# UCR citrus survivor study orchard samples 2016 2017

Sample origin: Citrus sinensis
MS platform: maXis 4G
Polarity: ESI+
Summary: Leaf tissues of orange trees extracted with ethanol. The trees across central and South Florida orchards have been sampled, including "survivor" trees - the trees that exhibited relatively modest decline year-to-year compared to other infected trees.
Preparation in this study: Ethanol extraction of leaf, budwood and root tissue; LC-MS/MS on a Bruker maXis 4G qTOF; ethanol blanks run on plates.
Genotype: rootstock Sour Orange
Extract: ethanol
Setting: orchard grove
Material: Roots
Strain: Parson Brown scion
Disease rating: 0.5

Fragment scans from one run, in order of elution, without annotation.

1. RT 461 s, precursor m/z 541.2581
183.0821=18, 189.0546=47, 237.1283=25, 255.0994=38, 295.1367=18, 307.1302=32, 308.1348=19, 439.1909=100, 440.1952=36, 498.4966=26, 507.4939=17, 509.9969=22, 519.0123=17, 541.2635=21

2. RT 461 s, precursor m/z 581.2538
189.0554=7, 210.1002=4, 233.0873=4, 265.0854=19, 284.0625=4, 302.0905=4, 337.1041=5, 340.1153=10, 352.1165=8, 360.8394=4, 479.1825=55, 480.1609=6, 574.3946=4, 581.2507=100

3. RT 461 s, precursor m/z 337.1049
147.1238=17, 159.1146=16, 181.0686=16, 218.0594=17, 239.9359=19, 240.9306=15, 248.0808=33, 257.0808=14, 261.9509=15, 281.9012=17, 310.1100=15, 315.1967=22, 324.0211=18, 337.1060=100

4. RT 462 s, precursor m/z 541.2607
145.0657=39, 183.0792=22, 189.0549=77, 203.0690=27, 255.0990=54, 283.1366=27, 359.1414=28, 368.1512=24, 439.1921=100, 440.1927=23, 488.1339=23, 498.4946=22, 507.4902=34, 510.0044=24

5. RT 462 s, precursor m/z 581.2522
233.0827=7, 242.0356=7, 265.0810=13, 284.0565=8, 310.0707=18, 311.0728=6, 338.1068=9, 339.1050=17, 340.1169=99, 341.1219=18, 353.1433=19, 479.1803=25, 480.1877=8, 581.2502=100

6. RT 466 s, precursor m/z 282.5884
177.0491=2, 189.0552=3, 210.0656=5, 225.0919=4, 262.0769=17, 271.0805=100, 272.0849=9, 273.0769=2, 280.0858=27

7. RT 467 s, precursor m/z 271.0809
155.0867=4, 159.0398=4, 168.0435=4, 177.0482=5, 178.9657=4, 187.0567=4, 189.0580=6, 210.0705=4, 226.2685=3, 261.0632=3, 262.0758=39, 264.0691=4, 265.0634=4, 271.0805=100

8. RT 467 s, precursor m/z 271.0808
165.0706=5, 168.0423=5, 177.0501=8, 182.0709=6, 183.0725=5, 200.0477=4, 210.0681=11, 211.0735=5, 226.0948=5, 262.0779=37, 262.2772=4, 263.0648=6, 269.1156=4, 271.0812=100

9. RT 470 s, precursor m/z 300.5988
155.0860=3, 166.0761=3, 168.0427=3, 177.0501=6, 182.0732=3, 210.0673=6, 225.0926=5, 262.0767=27, 271.0809=53, 280.0855=46, 288.0748=5, 289.0912=100, 298.1013=4, 299.0678=3

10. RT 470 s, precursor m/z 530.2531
131.0472=8, 189.0544=50, 190.0610=9, 203.0694=31, 229.0840=8, 255.1020=11, 258.0760=8, 283.1334=10, 286.0699=7, 287.0748=5, 485.1974=100, 486.1982=24, 528.1648=15, 530.2515=14

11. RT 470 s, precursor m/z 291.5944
155.0820=11, 168.0450=13, 181.0636=8, 183.0807=7, 210.0684=11, 217.1566=8, 225.0847=8, 261.3032=8, 262.0776=14, 265.9677=6, 271.0787=38, 280.0879=39, 281.0868=8, 289.0910=100

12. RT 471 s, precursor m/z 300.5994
155.0830=4, 177.0460=3, 182.0700=4, 209.0651=3, 210.0685=7, 243.1022=4, 262.0722=15, 262.2947=4, 271.0800=19, 273.0715=3, 280.0878=28, 280.2855=4, 289.0912=100, 298.0927=4

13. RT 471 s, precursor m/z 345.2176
120.9659=40, 136.9389=16, 138.9754=9, 154.9284=9, 233.0916=39, 233.8970=9, 240.0731=10, 248.2886=9, 250.9463=8, 274.0934=8, 280.0815=11, 284.9409=8, 328.2281=11, 345.2199=100

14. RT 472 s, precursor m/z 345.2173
120.9660=30, 138.9779=14, 220.1125=11, 224.0593=11, 229.0782=11, 233.0812=26, 255.0639=13, 256.1113=17, 276.0064=12, 315.9960=18, 330.0593=13, 335.1600=12, 343.1383=16, 345.2198=100

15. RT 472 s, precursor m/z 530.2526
189.0545=57, 190.0578=16, 217.0874=23, 230.0810=20, 231.0700=13, 258.0818=26, 279.9678=13, 286.0757=29, 287.0881=16, 339.2753=14, 363.1040=18, 485.1900=63, 486.2022=20, 528.1644=100

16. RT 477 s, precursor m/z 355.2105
131.0025=85, 177.0462=85, 213.0630=62, 230.9357=67, 239.0577=51, 272.1517=76, 278.1312=62, 285.0273=51, 285.0670=58, 317.1431=60, 323.1856=100, 324.0918=69, 333.1316=60, 339.1065=98

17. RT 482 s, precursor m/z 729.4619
159.0315=14, 163.1476=16, 177.0436=20, 195.0541=24, 217.0740=17, 235.0850=31, 323.1529=15, 361.2061=22, 379.2152=100, 380.2192=19, 425.2230=10, 463.2751=11, 481.2844=19, 729.4634=17

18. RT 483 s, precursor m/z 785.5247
163.1462=20, 177.0406=22, 195.0532=27, 203.1797=31, 217.0739=16, 235.0846=17, 279.1105=27, 319.1397=13, 361.2033=17, 379.2162=100, 380.2151=20, 481.2844=24, 565.3421=15, 683.4586=16

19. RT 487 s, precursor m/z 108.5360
87.0028=52, 96.0047=100, 98.0099=48, 105.0119=62

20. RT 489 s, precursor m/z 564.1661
310.1062=9, 324.0860=9, 338.1017=31, 339.1112=10, 448.0887=8, 449.0903=13, 463.1072=17, 464.0777=7, 464.1200=10, 480.1129=41, 481.1070=19, 508.1030=100, 509.1041=33, 564.1650=73

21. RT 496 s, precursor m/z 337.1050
109.0983=11, 178.0842=27, 212.1096=13, 231.1284=11, 251.0994=16, 277.2798=11, 299.9170=15, 306.1908=12, 306.6935=15, 312.7071=13, 315.1023=22, 323.1113=22, 324.1052=24, 337.1030=100

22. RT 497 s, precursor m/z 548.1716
268.1741=4, 310.0753=5, 310.1112=12, 436.1141=4, 437.0926=4, 475.1035=6, 480.1043=5, 490.1277=6, 491.1376=4, 505.1476=5, 506.1479=5, 518.1408=4, 519.1251=5, 548.1710=100

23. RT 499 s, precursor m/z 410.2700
86.0218=3, 107.0506=3, 121.0282=20, 164.0733=10, 180.0659=69, 181.0667=10, 248.1284=4, 257.0494=3, 288.0692=3, 337.0668=3, 342.2018=3, 349.1097=3, 349.3830=3, 410.2695=100

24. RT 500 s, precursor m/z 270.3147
88.9066=5, 106.0732=5, 140.1455=5, 147.0345=5, 163.0453=5, 196.0857=5, 212.9233=6, 218.0781=5, 226.0651=6, 234.0048=5, 247.0986=5, 259.0916=7, 263.9040=5, 270.3121=100

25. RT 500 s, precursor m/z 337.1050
119.0824=13, 185.0577=13, 190.9702=15, 217.0598=13, 221.1850=14, 229.0400=13, 267.9191=16, 274.0499=13, 285.0417=15, 295.9117=13, 296.9627=15, 316.1113=17, 335.2080=18, 337.1028=100

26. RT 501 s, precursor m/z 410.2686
86.0226=6, 107.0487=2, 120.9974=2, 121.0283=25, 152.0753=2, 162.0561=2, 164.0721=17, 180.0666=82, 181.0645=4, 248.1276=8, 275.0792=3, 342.2105=3, 403.3328=2, 410.2694=100

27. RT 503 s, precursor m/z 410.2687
121.0278=36, 164.0682=15, 180.0655=100, 181.0732=12, 248.1321=9, 311.1883=12, 342.2209=15, 350.8765=13, 368.8729=8, 380.4048=9, 388.8993=9, 397.3699=9, 408.1341=10, 410.2686=95

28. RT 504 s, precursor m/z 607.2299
354.1284=5, 355.1001=4, 365.1372=55, 366.1441=6, 375.8216=4, 437.3086=3, 505.1613=10, 506.1605=4, 527.8245=4, 534.1454=5, 605.1922=4, 605.3599=4, 605.4205=18, 607.2264=100

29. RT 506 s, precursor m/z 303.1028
168.2087=9, 177.0522=9, 256.0625=8, 258.0735=10, 263.0612=8, 265.0587=9, 271.0781=20, 280.0843=40, 280.3050=9, 281.0812=9, 289.0910=100, 292.0954=6, 298.0970=13, 301.0977=9

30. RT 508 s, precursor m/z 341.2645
105.0382=6, 187.1444=6, 266.8959=5, 274.8832=6, 281.0432=7, 289.3011=6, 289.8864=7, 299.9032=10, 318.6563=6, 319.1599=11, 325.0407=6, 329.8954=6, 335.6626=7, 341.2663=100

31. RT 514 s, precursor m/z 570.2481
256.0606=5, 258.0785=2, 270.0806=2, 284.0530=2, 286.0690=3, 326.1048=3, 326.1407=15, 327.1435=3, 338.0989=2, 354.1348=11, 484.1716=3, 502.1854=8, 503.1832=3, 570.2490=100

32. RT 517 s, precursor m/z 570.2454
97.1170=9, 258.0816=14, 286.0732=9, 287.0741=10, 324.0928=10, 326.1375=13, 327.1378=14, 338.1006=11, 343.2265=15, 354.1342=14, 502.1842=17, 552.2267=11, 553.1377=8, 570.2473=100

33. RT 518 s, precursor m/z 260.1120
161.0581=24, 177.0511=36, 185.0529=26, 189.0540=24, 202.0248=30, 205.0537=38, 206.0523=27, 215.0279=28, 217.0499=48, 227.0707=24, 228.0898=24, 229.0459=100, 229.0867=30, 258.1125=36

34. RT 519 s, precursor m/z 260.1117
123.0446=39, 161.0587=46, 182.9781=38, 188.7820=44, 198.9737=39, 205.0220=58, 205.0513=56, 217.0878=79, 229.0511=100, 230.0494=40, 241.8560=40, 243.0776=43, 243.0950=49, 257.0883=53

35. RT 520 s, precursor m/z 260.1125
116.0580=49, 143.0876=28, 146.0333=39, 155.0877=29, 175.0723=41, 176.0720=28, 177.0522=29, 189.0297=32, 202.0630=47, 205.0437=100, 229.0566=73, 230.0572=57, 239.0126=33, 258.1071=78

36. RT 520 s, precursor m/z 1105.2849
240.7651=3, 489.0812=6, 502.1265=4, 514.0845=15, 526.1163=3, 529.1179=14, 530.1217=5, 543.9617=3, 544.1407=100, 545.0553=3, 545.1403=35, 546.1432=11, 698.3257=3, 829.2007=3

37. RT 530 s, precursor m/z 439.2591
239.1519=5, 363.1992=6, 381.2055=7, 400.1840=11, 400.6832=8, 403.1901=11, 409.1308=6, 409.1850=100, 409.4243=5, 409.6918=42, 410.1878=9, 410.6845=6, 418.1903=26, 418.6861=9

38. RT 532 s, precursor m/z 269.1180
189.0535=12, 203.0616=10, 207.0636=21, 209.0550=11, 210.0809=11, 213.0689=10, 219.0896=28, 222.0702=15, 228.0905=100, 237.0986=89, 246.1024=18, 249.1033=23, 258.1108=18, 260.1147=41

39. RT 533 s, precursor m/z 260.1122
177.0578=25, 189.0535=18, 200.0600=17, 201.0534=20, 205.0505=37, 214.0956=19, 227.0726=27, 228.0947=96, 231.1125=22, 237.0977=49, 245.0916=17, 248.8222=17, 249.1060=57, 258.1121=100

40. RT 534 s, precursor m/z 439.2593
107.0071=12, 250.0980=12, 337.2077=12, 338.2066=18, 341.7963=12, 393.2321=25, 393.2740=14, 402.2386=14, 403.1867=16, 409.1903=100, 409.6834=49, 410.1862=23, 418.1965=41, 418.6860=17

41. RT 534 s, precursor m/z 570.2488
257.0686=6, 258.0711=4, 270.0759=3, 283.0848=3, 286.0707=9, 298.0725=4, 326.1401=34, 327.1394=8, 354.1337=33, 355.1371=4, 484.1772=3, 502.1815=8, 514.1904=3, 570.2481=100

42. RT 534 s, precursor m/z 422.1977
265.0052=5, 317.6559=5, 324.1186=8, 336.0884=12, 337.0851=6, 351.1088=15, 366.0382=5, 366.1354=100, 367.1367=19, 381.2075=17, 402.2064=5, 409.1808=5, 409.6880=9, 422.1969=94

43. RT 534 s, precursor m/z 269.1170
119.0839=23, 139.1516=21, 163.0205=24, 182.1163=31, 200.0571=24, 210.9441=28, 221.1462=26, 228.0890=100, 233.0401=22, 233.1859=26, 237.0372=35, 240.0629=26, 249.1069=23, 253.2511=26

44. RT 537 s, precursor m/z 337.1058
147.0406=12, 174.1383=10, 184.8832=10, 189.0053=14, 219.1769=10, 243.0584=12, 290.9398=11, 297.6828=16, 306.2226=11, 315.1564=12, 316.8880=10, 326.7425=10, 335.1966=14, 337.1073=100

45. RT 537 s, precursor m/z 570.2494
256.0568=2, 258.0736=3, 282.0766=2, 283.0867=3, 284.0568=3, 286.0736=2, 298.0741=3, 326.1397=25, 327.1386=5, 354.1333=21, 355.1350=6, 502.1844=4, 568.2345=2, 570.2486=100

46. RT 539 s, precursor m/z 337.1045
166.9969=9, 178.0008=9, 203.0193=10, 263.0842=12, 266.2311=13, 273.6966=9, 285.3109=10, 294.0679=9, 303.0544=9, 303.8763=11, 305.1807=9, 308.9203=10, 324.2157=9, 337.1001=100

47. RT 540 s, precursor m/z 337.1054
119.0879=8, 164.1494=13, 257.1872=10, 270.1029=10, 272.9908=8, 294.0849=10, 296.3304=8, 303.1823=13, 305.2292=11, 313.1213=13, 315.6877=15, 321.1913=7, 321.6602=11, 337.1046=100

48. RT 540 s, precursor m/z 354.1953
262.9909=11, 275.0622=10, 285.0643=10, 285.1728=30, 303.1871=100, 304.1876=19, 306.8862=13, 324.3843=12, 331.0389=10, 331.1769=16, 332.2077=18, 339.1195=20, 352.3246=12, 354.1902=20

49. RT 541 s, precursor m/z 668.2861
271.0990=4, 273.0624=4, 287.1263=5, 288.0907=6, 297.0618=4, 300.0843=3, 313.1433=13, 338.1095=3, 340.0808=3, 345.2423=5, 558.2104=4, 598.2087=3, 666.2249=5, 668.2850=100

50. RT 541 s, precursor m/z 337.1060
95.0859=8, 109.1002=10, 152.0234=11, 168.0146=8, 188.9765=8, 196.1239=12, 216.0970=11, 278.9175=9, 290.8916=12, 295.2178=11, 308.1681=10, 316.8592=9, 319.3893=12, 337.1087=100

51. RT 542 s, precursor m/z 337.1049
158.9254=13, 206.9512=12, 211.0717=9, 219.1192=10, 221.0873=17, 242.1412=14, 274.9023=15, 290.8938=11, 293.9401=19, 294.0774=11, 316.8450=13, 319.1526=10, 330.1953=12, 337.1020=100

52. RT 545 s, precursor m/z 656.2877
242.0438=6, 284.0540=5, 296.0543=7, 308.0927=6, 310.1086=38, 311.1115=6, 338.1012=39, 339.1120=7, 554.2160=38, 555.2153=16, 570.1932=5, 653.3081=11, 654.2700=98, 656.2816=100

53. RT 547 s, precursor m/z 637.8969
203.0421=4, 255.1104=4, 389.7065=4, 398.2316=5, 467.2894=4, 501.8045=4, 529.8077=5, 570.2631=4, 572.3478=5, 580.1884=4, 628.8870=5, 629.3911=9, 636.2514=6, 637.8949=100

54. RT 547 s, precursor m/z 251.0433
77.0239=7, 91.0559=6, 179.0471=7, 188.0274=7, 191.0086=7, 195.0325=15, 225.0397=8, 232.9317=7, 234.9989=6, 235.1505=6, 235.9330=6, 241.0195=11, 243.0065=15, 251.0435=100

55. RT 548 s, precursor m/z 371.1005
135.1188=9, 147.1235=10, 209.8741=8, 213.0518=8, 268.9828=18, 270.9771=8, 281.9028=8, 285.0117=26, 295.0992=9, 299.0598=19, 339.0903=12, 349.1104=13, 355.0653=100, 356.0664=12

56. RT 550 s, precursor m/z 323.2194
136.0789=12, 141.1858=8, 163.1392=9, 171.1152=8, 175.1067=7, 220.9528=9, 239.1775=13, 240.0321=7, 242.9189=8, 260.8639=10, 280.0121=7, 300.9007=9, 321.2340=28, 323.2191=100

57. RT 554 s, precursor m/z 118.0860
93.9453=3, 118.0854=100

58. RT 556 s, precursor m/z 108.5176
86.0047=23, 86.0259=35, 87.0033=100, 95.0143=23, 96.0083=88, 98.0111=24, 100.0255=22, 101.9384=31, 107.0174=25

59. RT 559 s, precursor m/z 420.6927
332.1154=26, 332.3536=2, 333.1197=4, 335.1030=2, 341.1233=100, 342.1319=9, 350.1273=54, 351.1325=5, 353.1373=3, 359.1368=3, 375.1582=3, 387.1122=5, 419.1618=4

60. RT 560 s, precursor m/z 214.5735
147.0403=9, 156.0332=9, 175.0311=32, 180.0867=8, 182.0485=26, 188.0390=10, 191.0440=15, 194.0627=17, 198.0556=11, 203.0409=10, 203.0636=68, 206.2270=12, 212.0710=100, 213.0585=21
